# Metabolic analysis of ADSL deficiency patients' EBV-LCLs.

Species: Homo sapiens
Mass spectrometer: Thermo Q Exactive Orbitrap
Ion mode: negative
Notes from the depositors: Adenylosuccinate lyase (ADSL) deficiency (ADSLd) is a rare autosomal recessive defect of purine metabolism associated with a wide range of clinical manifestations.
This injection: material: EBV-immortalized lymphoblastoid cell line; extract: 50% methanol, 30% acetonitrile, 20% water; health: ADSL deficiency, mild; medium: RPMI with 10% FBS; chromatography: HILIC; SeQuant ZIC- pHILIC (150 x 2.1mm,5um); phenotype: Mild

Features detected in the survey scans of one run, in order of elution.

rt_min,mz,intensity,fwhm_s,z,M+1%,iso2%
15.84,174.102,6.0e4,15,-,-,-
15.86,76.970,2.2e5,14,-,-,-
15.90,129.092,5.0e5,16,-,-,-
15.93,238.892,1.3e5,13,-,-,-
15.97,144.975,6.9e5,19,-,-,-
15.99,76.970,2.0e5,9,-,-,-
16.03,115.040,4.0e5,6,-,-,-
16.05,125.900,1.2e5,47,-,-,-
16.14,142.051,2.4e5,182,-,-,-
16.16,78.919,3.0e5,20,-,-,-
16.18,76.970,2.0e5,6,-,-,-
16.18,125.900,1.1e5,12,-,-,-
16.20,73.030,3.9e5,17,-,-,-
16.22,117.929,6.7e5,5,1,7,-
16.22,105.936,6.4e5,56,-,-,-
16.22,80.012,3.8e5,66,-,-,-
16.22,114.934,2.7e5,5,-,-,-
16.22,134.895,2.2e5,6,-,-,-
16.22,118.927,1.6e5,5,-,-,-
16.22,144.916,9.9e4,6,-,-,-
16.22,122.994,6.7e4,24,-,-,-
16.27,318.858,2.3e5,15,-,-,-
16.29,73.030,3.9e5,14,-,-,-
16.29,146.966,3.8e5,167,-,-,-
16.29,158.925,4.8e4,14,-,-,-
16.31,76.970,1.7e5,8,-,-,-
16.33,129.092,5.1e5,15,-,-,-
16.33,219.186,8.7e4,25,-,-,-
16.33,320.875,5.7e4,10,-,-,-
16.37,105.936,5.4e5,20,-,-,-
16.37,123.902,3.6e5,107,-,-,-
16.37,98.025,3.4e5,24,-,-,-
16.37,78.919,2.6e5,22,-,-,-
16.37,125.900,1.5e5,22,-,-,-
16.39,129.092,5.0e5,5,-,-,-
16.39,80.917,3.0e5,23,-,-,-
16.39,76.970,2.0e5,18,-,-,-
16.46,95.980,3.3e5,60,-,-,-
16.48,115.040,4.5e5,28,-,-,-
16.50,102.056,6.0e5,20,-,-,-
